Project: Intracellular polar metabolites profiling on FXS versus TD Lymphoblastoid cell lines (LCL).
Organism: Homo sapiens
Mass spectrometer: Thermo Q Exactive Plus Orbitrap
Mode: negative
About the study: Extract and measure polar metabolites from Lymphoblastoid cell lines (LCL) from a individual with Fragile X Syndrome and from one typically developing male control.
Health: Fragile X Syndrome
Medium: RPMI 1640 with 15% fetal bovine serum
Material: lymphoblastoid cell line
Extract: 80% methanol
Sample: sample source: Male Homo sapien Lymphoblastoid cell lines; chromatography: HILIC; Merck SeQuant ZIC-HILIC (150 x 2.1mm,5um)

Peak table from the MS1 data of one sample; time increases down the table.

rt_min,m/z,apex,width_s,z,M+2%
9.15,357.000,4.1e4,6,-,-
9.15,613.140,3.6e5,10,1,7
9.15,476.075,1.3e5,10,1,-
9.17,246.968,1.3e5,9,-,-
9.17,511.107,9.1e4,8,1,-
9.17,324.946,4.6e4,7,-,-
9.17,258.038,3.9e4,10,-,-
9.20,253.050,1.7e5,8,1,-
9.20,124.039,9.0e4,48,-,-
9.20,203.067,5.4e4,9,-,-
9.20,233.078,4.8e4,7,-,-
9.20,137.096,4.7e4,29,-,-
9.22,131.035,2.5e5,7,-,-
9.22,100.984,2.4e5,15,-,-
9.22,122.019,1.1e5,20,-,-
9.22,212.075,9.5e4,109,-,-
9.22,229.083,9.1e4,9,-,-
9.22,191.093,5.0e4,7,-,-
9.22,132.019,4.6e4,7,-,-
9.22,99.080,4.5e4,22,-,-
9.22,135.030,4.5e4,7,-,-
9.25,404.105,1.9e5,7,1,4
9.25,377.086,1.4e5,7,1,34
9.25,116.927,1.4e5,12,-,-
9.25,208.934,7.4e4,6,-,-
9.25,194.905,6.2e4,10,-,-
9.25,180.957,5.5e4,7,-,-
9.25,140.964,5.2e4,7,-,-
9.25,162.959,4.8e4,28,-,-
9.25,157.116,4.3e4,19,-,-
9.25,90.932,4.3e4,32,-,-
9.27,172.957,1.1e5,7,-,-
9.27,125.899,7.9e4,9,-,-
9.27,166.995,4.9e4,6,-,-
9.27,487.131,4.3e4,6,-,-
9.27,240.871,4.1e4,8,-,-
9.27,235.953,3.8e4,6,-,-
9.29,131.035,3.1e5,4,-,-
9.29,91.029,2.8e5,6,-,-
9.29,136.862,1.3e5,47,-,-
